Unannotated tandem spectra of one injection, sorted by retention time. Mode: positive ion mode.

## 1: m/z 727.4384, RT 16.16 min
375.1227,47; 376.2199,72; 377.1067,76; 577.2962,63; 595.1732,71; 613.1234,85; 657.3719,61; 675.2026,88;
693.0695,100; 711.0819,96

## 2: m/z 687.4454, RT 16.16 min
331.0735,18; 333.9558,9; 391.2226,23; 525.3161,100; 526.2379,12; 622.3325,9; 623.5822,8; 651.3332,14;
668.8030,9; 669.4648,7

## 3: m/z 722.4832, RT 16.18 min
261.3129,78; 340.1995,34; 372.4058,39; 397.0085,63; 432.3386,31; 477.8228,47; 645.1564,66; 653.0682,41;
688.1890,100; 705.8636,39

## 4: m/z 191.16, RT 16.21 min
88.9219,27; 106.9401,100; 128.9442,3; 130.9927,3; 144.9393,3; 162.9235,2; 167.8090,3; 173.0394,15

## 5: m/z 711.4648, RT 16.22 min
273.9612,11; 320.9963,23; 341.2566,13; 358.0248,15; 359.3162,100; 391.2510,20; 403.2723,12; 651.2977,10;
667.2734,11; 693.2223,27

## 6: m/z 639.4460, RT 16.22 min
357.4110,30; 392.0859,26; 422.0470,36; 465.5620,29; 492.0955,100; 500.2280,25; 542.8080,45; 603.2162,27;
621.0858,32; 621.8658,38

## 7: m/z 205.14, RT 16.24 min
86.9292,100; 144.9980,7; 149.1068,4; 159.0085,5; 160.9487,3; 163.0191,3; 169.0770,11; 177.1234,3;
187.0470,31

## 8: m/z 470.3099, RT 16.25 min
216.7545,13; 259.0032,13; 367.8795,14; 373.0056,18; 399.2390,14; 416.8969,27; 417.4335,25; 424.9270,16;
435.1035,100; 451.9428,32

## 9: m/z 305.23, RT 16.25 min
151.1114,4; 159.0557,12; 172.9852,9; 188.9103,4; 207.2025,5; 245.2423,10; 251.1053,31; 269.0909,100;
277.1106,4; 287.0700,75

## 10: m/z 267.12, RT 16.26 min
120.8765,9; 122.9867,5; 175.0243,5; 189.1801,8; 192.7875,7; 221.1254,12; 230.9327,12; 239.2310,7;
246.2182,5; 249.1478,100

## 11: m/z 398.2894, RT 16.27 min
183.1030,16; 237.0204,17; 249.2604,18; 253.1708,17; 307.2463,43; 339.1636,27; 340.1279,18; 341.1576,19;
363.1425,34; 381.2131,100

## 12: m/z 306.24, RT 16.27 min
145.0745,6; 158.9802,6; 173.9966,4; 216.8287,5; 246.2750,7; 252.1831,16; 264.1382,4; 270.0699,72;
288.0731,59; 288.9828,100

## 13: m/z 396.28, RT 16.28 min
213.1982,62; 236.9533,86; 281.2968,59; 315.1391,67; 317.2045,100; 333.1570,78; 360.3332,70; 378.0664,89;
379.3018,67; 387.4320,94

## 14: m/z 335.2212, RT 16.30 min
160.9749,4; 205.0136,5; 215.1060,4; 245.0687,4; 259.1066,4; 263.1310,9; 281.1872,25; 289.0717,6;
299.1834,72; 317.1345,100

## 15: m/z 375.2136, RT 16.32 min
207.0636,3; 218.9505,9; 259.1020,25; 277.1553,6; 305.0539,35; 339.1334,9; 357.1699,100; 358.0664,5

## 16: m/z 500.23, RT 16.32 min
347.3416,41; 436.9879,40; 455.0609,35; 456.3393,39; 464.8380,45; 481.8619,76; 482.4302,42; 483.2336,100;
484.2297,45; 491.5712,43

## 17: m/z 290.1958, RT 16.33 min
157.0083,7; 221.1306,7; 232.8965,12; 245.1829,16; 246.0347,12; 249.2435,8; 250.0628,9; 255.2354,15;
259.1977,9; 273.1314,100

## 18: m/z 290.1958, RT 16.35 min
106.9902,7; 203.1525,6; 231.1919,7; 232.1336,7; 237.1805,5; 244.9942,100; 248.8987,12; 271.2075,6;
272.0798,40; 272.7191,13

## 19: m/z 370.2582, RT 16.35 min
196.9042,9; 237.9552,18; 259.0578,13; 282.1650,9; 300.1193,45; 317.1991,12; 318.0923,100; 325.2171,14;
335.9099,54; 353.2288,19

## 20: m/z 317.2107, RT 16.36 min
170.2002,4; 176.1685,4; 204.1890,5; 206.1709,7; 230.0301,13; 264.1761,16; 282.1056,34; 300.2013,100;
301.0142,4; 309.0929,8

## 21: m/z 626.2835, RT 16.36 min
237.2416,8; 255.2560,21; 277.1370,8; 347.2606,39; 493.0616,100; 555.2952,10; 573.1481,47; 591.0952,97;
608.2146,8; 614.1787,16

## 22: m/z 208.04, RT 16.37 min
147.1541,23; 147.9955,32; 148.9069,24; 162.1756,22; 165.1442,18; 166.8407,100; 187.0101,40; 189.2339,36;
190.0686,67; 190.9956,31

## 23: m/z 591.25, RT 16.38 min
255.2562,18; 273.2788,22; 291.2033,13; 347.2896,31; 365.1378,13; 475.2896,13; 479.3448,7; 555.2939,17;
572.6906,12; 573.2532,100

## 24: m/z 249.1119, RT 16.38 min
146.9881,10; 149.1312,4; 162.9546,26; 171.1268,6; 185.1622,3; 193.1195,4; 203.0755,13; 207.1102,4;
213.0556,32; 231.0208,100

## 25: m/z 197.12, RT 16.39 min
107.0739,3; 133.0934,2; 135.0250,39; 151.1690,3; 156.0677,3; 160.9827,12; 179.0648,100

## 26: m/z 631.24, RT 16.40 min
307.0204,26; 369.4412,10; 387.2448,38; 405.2807,56; 444.9701,12; 515.0919,100; 533.1141,13; 538.9212,10;
595.1588,29; 613.1836,89

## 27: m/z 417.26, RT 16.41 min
197.1298,7; 209.1955,7; 240.9949,6; 251.1682,7; 289.2152,14; 307.1327,14; 325.1302,20; 343.2019,26;
381.1151,7; 399.1739,100

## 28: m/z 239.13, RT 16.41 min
117.0563,4; 162.9630,100; 179.0993,17; 189.0678,2; 195.1682,3; 197.0116,7; 201.0906,3; 207.0576,3;
211.0918,2; 220.9715,17

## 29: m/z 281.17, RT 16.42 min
147.0744,17; 171.1136,25; 179.0386,12; 189.2050,21; 197.1586,19; 207.1505,27; 221.0234,9; 234.9826,11;
239.0640,12; 263.0876,100

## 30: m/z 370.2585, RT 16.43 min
197.0328,34; 219.1207,13; 236.9720,12; 281.3492,16; 299.3185,59; 307.0420,15; 311.3440,18; 317.2191,100;
334.9394,88; 352.0197,22

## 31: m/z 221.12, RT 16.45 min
139.0918,6; 142.9862,7; 157.1325,20; 160.9786,20; 175.0072,33; 177.0255,10; 178.9087,12; 184.9908,10;
199.7893,28; 203.0547,100

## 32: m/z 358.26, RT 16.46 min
113.0775,39; 233.1752,31; 265.0778,95; 273.1583,47; 291.0104,100; 295.1797,44; 305.0764,53; 323.1234,63;
340.1103,98; 340.9332,33

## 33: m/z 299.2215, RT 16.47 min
185.0114,9; 199.0808,10; 211.0322,12; 229.0707,10; 239.1831,14; 253.1276,40; 257.1479,12; 262.9801,18;
267.1164,63; 281.1268,100

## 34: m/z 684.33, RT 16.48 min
302.9131,24; 340.8856,31; 383.1418,29; 522.1263,53; 555.2141,27; 630.9730,48; 645.8141,30; 664.9999,28;
665.5621,35; 666.2723,100

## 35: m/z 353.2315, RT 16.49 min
263.1564,2; 271.9857,5; 281.1435,5; 299.1482,27; 306.9731,2; 317.0470,44; 321.3509,2; 335.0028,100

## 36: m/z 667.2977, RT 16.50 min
355.1177,46; 452.7371,38; 502.9156,29; 533.0804,33; 610.6417,34; 613.1163,29; 631.0259,77; 648.5674,85;
649.3596,100; 654.8674,57

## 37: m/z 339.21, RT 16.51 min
211.1570,4; 233.2141,3; 249.0820,3; 265.2659,5; 289.1119,100; 303.1438,4; 307.1016,21; 316.6619,3;
321.1441,49; 322.2559,3

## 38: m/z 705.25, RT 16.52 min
216.9609,3; 264.9824,3; 357.0146,100; 373.8061,5; 563.0768,3; 612.8958,4; 635.1230,5; 655.0790,9;
673.0731,10; 687.0548,5

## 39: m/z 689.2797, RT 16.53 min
273.1657,11; 339.1351,11; 340.9633,80; 371.2744,100; 455.3073,14; 499.2208,39; 561.3906,12; 579.1642,59;
597.2540,25; 671.2772,45

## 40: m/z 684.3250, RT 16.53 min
391.4213,56; 457.2473,31; 461.2163,40; 587.9669,39; 631.1207,38; 638.8484,43; 649.3250,77; 666.3169,100;
667.2585,56; 667.9211,32

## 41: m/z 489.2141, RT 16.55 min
263.1028,7; 293.1802,30; 373.1710,19; 391.2100,100; 409.2268,24; 443.2820,11; 447.2337,11; 451.0920,7;
471.1267,32; 480.8060,13

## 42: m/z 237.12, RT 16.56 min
159.0155,63; 163.1223,10; 173.0765,13; 177.1441,34; 181.1099,31; 191.0806,10; 195.1628,17; 219.0260,100;
222.1961,9; 224.9722,14

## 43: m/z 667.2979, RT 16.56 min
296.2422,38; 300.2289,25; 464.2416,28; 489.5882,64; 499.5152,42; 503.3191,28; 513.3524,100; 576.2411,20;
632.7501,22; 650.0295,83

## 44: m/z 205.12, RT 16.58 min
135.0049,15; 145.0114,99; 147.0798,64; 159.1404,13; 161.0101,15; 163.0806,67; 169.0488,15; 177.0741,24;
184.1123,11; 187.0609,100

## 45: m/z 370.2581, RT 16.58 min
198.9728,14; 239.1688,10; 279.1212,5; 301.2216,26; 309.1592,100; 311.3008,6; 319.1599,54; 337.1075,59;
354.2149,14; 355.0712,8

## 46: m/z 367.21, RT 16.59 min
237.1243,5; 277.2251,7; 295.1260,7; 305.2086,4; 313.2273,14; 331.1715,22; 348.1501,8; 348.7069,8;
349.2747,100; 351.4145,5

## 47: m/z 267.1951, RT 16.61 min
123.0533,3; 136.9854,4; 138.9971,3; 164.9168,4; 174.9230,3; 203.1491,6; 213.1349,4; 221.1529,19;
231.1289,10; 249.1413,100

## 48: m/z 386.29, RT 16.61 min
157.0152,16; 195.0128,21; 224.9732,55; 273.0656,100; 291.1441,35; 305.2725,57; 323.0224,50; 339.8950,21;
340.8230,38; 368.3123,80

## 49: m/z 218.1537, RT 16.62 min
105.0246,19; 114.0961,21; 125.9649,42; 143.0065,34; 145.0371,44; 159.0802,28; 169.0450,50; 176.0336,21;
187.0731,100; 197.0782,67

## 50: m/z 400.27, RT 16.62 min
279.1857,23; 297.2878,23; 315.1509,58; 329.2193,40; 337.2098,33; 347.3660,59; 354.9094,25; 365.0853,100;
382.2538,54; 382.9133,35

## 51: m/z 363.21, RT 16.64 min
247.1728,19; 257.0860,7; 265.2239,21; 271.2805,7; 293.1577,42; 313.1161,9; 327.1573,25; 331.2573,21;
333.3562,6; 345.1795,100

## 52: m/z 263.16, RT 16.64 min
147.0654,38; 159.0846,40; 161.0722,29; 185.1073,41; 189.0877,52; 203.0531,53; 207.0823,41; 218.1760,26;
227.0778,28; 245.1240,100

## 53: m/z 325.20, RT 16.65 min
205.1449,17; 221.0670,6; 251.1897,6; 261.2290,6; 263.2065,7; 268.1255,60; 269.1330,100; 279.1357,14;
281.3011,6; 307.1239,69

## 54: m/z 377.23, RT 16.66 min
261.1909,20; 279.1644,14; 289.2815,9; 307.1566,13; 313.1462,9; 331.2531,8; 341.2119,18; 358.0225,11;
358.6916,13; 359.2017,100

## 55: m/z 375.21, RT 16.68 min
203.2373,8; 275.0032,8; 301.1791,74; 302.0802,18; 311.2379,9; 313.2929,8; 321.2476,8; 329.1997,10;
339.1369,10; 357.1223,100

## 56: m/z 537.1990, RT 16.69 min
183.0871,25; 201.0982,22; 219.1426,41; 237.1049,34; 293.2846,21; 311.1523,100; 328.9735,29; 514.6974,11;
519.1224,47; 519.9444,12

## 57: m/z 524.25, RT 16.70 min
349.0142,42; 424.3228,34; 448.4885,22; 475.3222,24; 496.1367,25; 505.9807,100; 506.6004,38; 507.2193,24;
514.9056,99; 515.7241,26

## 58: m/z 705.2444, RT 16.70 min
229.0051,6; 264.8969,18; 283.0232,5; 297.2007,5; 354.9933,5; 356.9911,100; 358.0306,58; 614.0470,6;
614.5491,6; 674.1827,29

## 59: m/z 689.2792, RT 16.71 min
273.2302,16; 341.1065,63; 371.2231,100; 372.2711,25; 499.1719,30; 579.1218,44; 580.1428,15; 597.1815,23;
598.1664,13; 671.2023,28

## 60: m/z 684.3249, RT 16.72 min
299.3079,79; 359.2133,33; 447.3223,45; 478.0019,36; 529.5579,38; 534.2444,37; 538.7169,67; 634.4117,44;
667.3183,96; 668.4210,100

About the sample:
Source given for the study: sea water
MS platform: TSQ Vantage (Thermo Scientific)
Run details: material: surface seawater; method: reverse phase LC, TSQ Vantage SRM, ESI; setting: coastal bay, surface water
Dataset: MetaboLights MTBLS293 - GNPS Metabolites from surface seawater collected in Narragansett Bay
